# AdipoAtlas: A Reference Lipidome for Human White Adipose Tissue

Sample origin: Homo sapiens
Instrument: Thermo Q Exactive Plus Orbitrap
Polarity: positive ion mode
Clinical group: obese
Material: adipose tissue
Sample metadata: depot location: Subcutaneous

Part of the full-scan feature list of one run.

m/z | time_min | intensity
214.085 | 4.30 | 3.6e5
655.905 | 4.30 | 3.2e5
198.997 | 4.30 | 2.8e5
471.267 | 4.31 | 1.1e6
568.406 | 4.31 | 1.0e6
229.191 | 4.31 | 5.5e5
151.098 | 4.31 | 4.8e5
166.054 | 4.31 | 4.1e5
163.098 | 4.31 | 3.2e5
220.178 | 4.31 | 3.0e5
199.006 | 4.32 | 2.7e5
325.228 | 4.33 | 1.6e6
219.175 | 4.34 | 1.5e6
182.191 | 4.34 | 3.8e5
406.217 | 4.34 | 2.8e5
296.140 | 4.34 | 2.7e5
412.746 | 4.34 | 8.6e5
371.238 | 4.34 | 5.7e5
203.996 | 4.35 | 1.1e6
634.431 | 4.35 | 4.7e5
738.492 | 4.35 | 4.0e5
201.002 | 4.35 | 3.0e5
676.444 | 4.36 | 1.1e6
667.794 | 4.36 | 2.3e5
725.485 | 4.37 | 6.0e5
204.994 | 4.37 | 5.9e5
413.248 | 4.37 | 3.8e5
228.269 | 4.37 | 2.3e5
400.379 | 4.38 | 2.6e6
740.464 | 4.38 | 1.0e6
405.214 | 4.38 | 1.0e6
381.727 | 4.38 | 5.1e5
677.918 | 4.38 | 3.5e5
658.450 | 4.38 | 2.6e5
353.353 | 4.38 | 2.6e5
461.731 | 4.38 | 2.5e5
245.202 | 4.39 | 1.0e6
370.736 | 4.40 | 1.4e6
214.096 | 4.40 | 4.1e5
424.239 | 4.40 | 3.5e5
199.006 | 4.40 | 2.8e5
398.363 | 4.41 | 3.3e5
313.322 | 4.41 | 3.0e5
157.170 | 4.42 | 3.9e5
312.326 | 4.42 | 3.8e5
238.217 | 4.42 | 3.4e5
368.720 | 4.42 | 3.2e5
423.737 | 4.43 | 7.1e5
386.239 | 4.43 | 4.8e5
399.739 | 4.43 | 4.6e5
316.962 | 4.43 | 3.1e5
540.375 | 4.45 | 2.7e6
372.348 | 4.46 | 2.0e6
377.234 | 4.46 | 1.4e6
545.330 | 4.46 | 5.5e5
725.986 | 4.46 | 4.7e5
163.098 | 4.46 | 6.6e5
325.322 | 4.46 | 2.8e5
736.528 | 4.46 | 2.7e5
176.023 | 4.48 | 2.7e6
204.196 | 4.48 | 2.3e6
151.098 | 4.48 | 7.5e5
153.114 | 4.48 | 5.9e5
165.114 | 4.48 | 5.0e5
178.109 | 4.48 | 3.9e5
649.441 | 4.48 | 3.4e5
192.125 | 4.48 | 2.4e5
190.109 | 4.48 | 2.3e5
214.085 | 4.49 | 4.2e5
320.295 | 4.50 | 3.4e5
661.425 | 4.50 | 2.7e5
367.275 | 4.51 | 3.7e5
649.106 | 4.51 | 3.5e5
465.286 | 4.51 | 3.1e5
798.470 | 4.51 | 2.4e5
726.488 | 4.52 | 2.5e5
214.084 | 4.53 | 4.2e5
430.389 | 4.54 | 2.6e6
315.964 | 4.55 | 7.1e5
700.433 | 4.55 | 3.7e5
202.994 | 4.56 | 2.2e6
428.374 | 4.56 | 1.2e6
711.971 | 4.56 | 1.2e6
184.063 | 4.56 | 5.6e5
162.969 | 4.57 | 1.3e6
167.049 | 4.57 | 8.3e5
322.957 | 4.57 | 5.0e5
713.947 | 4.57 | 2.5e5
207.186 | 4.58 | 6.3e5
214.096 | 4.58 | 2.9e5
162.006 | 4.59 | 4.1e5
214.086 | 4.59 | 4.1e5
158.997 | 4.59 | 2.3e5
285.290 | 4.59 | 1.1e6
202.014 | 4.59 | 4.3e5
711.469 | 4.62 | 1.4e6
680.396 | 4.62 | 2.4e5
161.968 | 4.63 | 1.3e6
151.098 | 4.63 | 5.6e5
153.114 | 4.63 | 3.9e5
